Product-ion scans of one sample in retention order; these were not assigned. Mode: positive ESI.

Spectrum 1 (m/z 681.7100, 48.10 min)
M, 4–15 %:
117.0578; 127.9782; 135.8283; 141.8994; 152.8569; 214.0847; 312.3157; 591.7709; 627.6329
S, 15–50 %:
185.0766; 186.0769; 342.3638
Vs, > 50 %:
184.0730; 340.3563; 341.3599

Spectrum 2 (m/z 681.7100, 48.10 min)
M, 4–15 %:
185.1948; 186.1875; 411.4823; 524.7439; 554.9956; 579.6826; 607.7286; 621.5864; 623.7042; 625.7024
S, 15–50 %:
184.0707; 663.7380; 664.7501
Vs, > 50 %:
343.0896

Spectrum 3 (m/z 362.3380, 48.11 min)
W, ≤ 4 %:
292.8676; 318.7234
Vs, > 50 %:
362.3394

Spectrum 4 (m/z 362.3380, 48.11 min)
M, 4–15 %:
191.1510; 221.2828; 228.2780; 278.8578; 299.2440; 317.3851; 327.8417
S, 15–50 %:
109.1425; 137.0405; 180.9628; 320.3788
Vs, > 50 %:
345.4172

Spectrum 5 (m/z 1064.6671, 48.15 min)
S, 15–50 %:
903.9299
Vs, > 50 %:
902.9176

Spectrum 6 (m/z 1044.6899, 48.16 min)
M, 4–15 %:
538.7740; 718.8607; 880.8727; 884.0032; 952.4542; 953.3314; 953.9791
S, 15–50 %:
539.8701; 540.7410; 719.8953; 720.8490; 881.8628; 1027.0056
Vs, > 50 %:
556.6631; 557.7265; 558.7217; 882.8781

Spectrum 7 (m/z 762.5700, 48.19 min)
M, 4–15 %:
575.6818; 578.6423; 603.7427; 675.6270; 703.6787; 704.7407; 744.6323
S, 15–50 %:
184.0897; 576.7228
Vs, > 50 %:
577.6937; 621.7307

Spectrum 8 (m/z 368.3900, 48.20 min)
M, 4–15 %:
109.1261; 115.1260; 206.1121; 296.7391; 331.6635
S, 15–50 %:
151.2002; 349.7874; 352.1514
Vs, > 50 %:
311.1581; 336.6748

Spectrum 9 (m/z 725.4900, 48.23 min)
M, 4–15 %:
184.0659; 541.7302; 583.6305; 584.7501; 601.7429; 610.5258; 612.7098; 626.7591; 647.7659; 648.7556; 649.9126; 664.9503; 680.7117; 681.7941; 708.5723
S, 15–50 %:
255.3047; 361.4311; 365.4460; 627.7429; 706.7277; 707.7473
Vs, > 50 %:
364.3709; 665.6818; 666.6600

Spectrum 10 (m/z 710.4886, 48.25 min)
M, 4–15 %:
495.2642; 665.4305
S, 15–50 %:
497.2440; 535.2958; 553.3065; 609.3684
Vs, > 50 %:
591.3585; 647.4208

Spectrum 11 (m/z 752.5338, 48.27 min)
M, 4–15 %:
389.4755; 568.7073; 569.6452; 647.6031; 654.9246; 676.8221; 691.7928; 694.8523; 735.8556
S, 15–50 %:
184.8933; 611.8317; 665.6877; 692.7109; 693.7465; 734.7955
Vs, > 50 %:
184.1338; 390.4817

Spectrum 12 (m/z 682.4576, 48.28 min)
M, 4–15 %:
184.1350; 297.2841; 311.3650; 341.2527; 344.2631; 371.3814; 473.7764; 477.6923; 528.6262; 570.7445; 571.6785; 581.6299; 597.6301; 602.6859; 609.7135; 620.7889; 623.0444; 623.8127; 624.7159; 626.7852; 627.5872; 637.7953; 638.6447; 639.6929; 648.7361; 651.7342; 664.9377
S, 15–50 %:
355.2221; 552.7884; 559.6466; 625.6582; 665.6865; 666.6038
Vs, > 50 %:
429.2170

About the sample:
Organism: Homo sapiens
Instrument: LTQ Orbitrap Velos
Study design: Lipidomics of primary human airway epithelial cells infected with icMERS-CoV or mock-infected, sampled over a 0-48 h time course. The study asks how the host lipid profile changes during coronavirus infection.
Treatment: icMERS-CoV infection
Method: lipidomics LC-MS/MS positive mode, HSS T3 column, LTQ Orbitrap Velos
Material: primary human airway epithelial cells
Time: 12 h
Dataset: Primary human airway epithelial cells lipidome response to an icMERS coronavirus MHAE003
